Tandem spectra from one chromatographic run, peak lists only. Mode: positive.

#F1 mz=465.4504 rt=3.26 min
mz: 465.4520, 322.3096, 323.2235, 405.2284, 448.4250, 383.2487, 139.1249, 144.1502
Relative: 999, 179, 110, 105, 58, 21, 6, 5

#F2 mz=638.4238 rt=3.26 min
mz: 638.4265, 59.0629, 582.2418, 339.2847, 526.1907, 582.2812, 621.3166, 581.2266, 603.5300, 621.2857
Relative: 999, 102, 58, 32, 28, 24, 17, 15, 12, 10

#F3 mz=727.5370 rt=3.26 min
mz: 667.5174, 443.2673, 607.4938, 323.2270, 727.5372, 309.2085, 383.2471, 665.3795, 668.5205, 607.5391
Relative: 999, 171, 148, 131, 130, 129, 66, 20, 17, 17

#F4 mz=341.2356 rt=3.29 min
mz: 323.2226, 152.0635, 59.0625, 229.0451, 165.0696, 228.0894, 198.1049, 240.1324, 304.8967, 301.1280
Relative: 999, 102, 97, 91, 71, 70, 65, 57, 48, 48

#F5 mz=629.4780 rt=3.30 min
mz: 629.4792, 569.1300, 301.1481, 239.1011, 279.2356
Relative: 999, 27, 19, 11, 6

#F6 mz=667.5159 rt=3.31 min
mz: 667.5088, 607.4912, 323.2219, 607.2425, 301.1408, 372.3133, 280.1645, 279.1566, 650.3765, 607.4025
Relative: 999, 838, 682, 280, 258, 231, 190, 169, 161, 124

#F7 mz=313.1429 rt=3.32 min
mz: 149.0234, 91.0544, 205.0835, 296.2931, 239.0803, 212.1259, 212.1337, 271.1545, 121.0326, 170.1179
Relative: 999, 719, 321, 52, 46, 36, 36, 33, 32, 26

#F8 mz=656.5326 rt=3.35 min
mz: 639.3217, 656.5327, 583.2796, 638.3663, 639.5138, 638.3277, 638.3003, 594.2737, 572.3787, 583.2399
Relative: 999, 111, 40, 18, 16, 14, 14, 13, 11, 11

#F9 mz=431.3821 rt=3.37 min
mz: 413.3054, 349.2423, 414.2984, 395.3019, 228.1956, 59.0618, 153.0627, 413.3466, 390.2655, 211.1697
Relative: 999, 689, 625, 489, 371, 330, 228, 125, 121, 89

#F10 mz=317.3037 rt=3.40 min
mz: 256.9631, 275.1784, 59.0636, 274.9747, 282.1856, 282.2662, 258.2545, 256.9786, 240.1312, 194.9401
Relative: 999, 436, 303, 242, 196, 196, 187, 140, 136, 122

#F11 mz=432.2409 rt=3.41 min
mz: 415.2060, 119.0841, 415.2521, 415.3177, 432.2388, 397.3089, 135.0807, 305.2393, 355.2834, 281.1323
Relative: 999, 609, 369, 349, 276, 256, 246, 235, 173, 164

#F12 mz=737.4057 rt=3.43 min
mz: 101.1075, 608.3209, 184.0738, 675.2454, 220.1835, 719.5718, 675.1820, 720.4619, 677.3769, 677.4342
Relative: 999, 678, 380, 351, 231, 209, 202, 167, 162, 135

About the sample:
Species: Homo sapiens
Strain: HuH-7_Lok
Treatment: BSA-oleic acid
Method: positive mode QTOF
Dose: 200 uM
Medium: delipidated serum DMEM
Genotype: scrambled control
Time: 24 hours
Material: cells
Dataset: Metabolomics Workbench ST000680 - GNPS - Functional genomics study on Non Alcoholic fatty liver disease (NAFLD) - part III
Keywords: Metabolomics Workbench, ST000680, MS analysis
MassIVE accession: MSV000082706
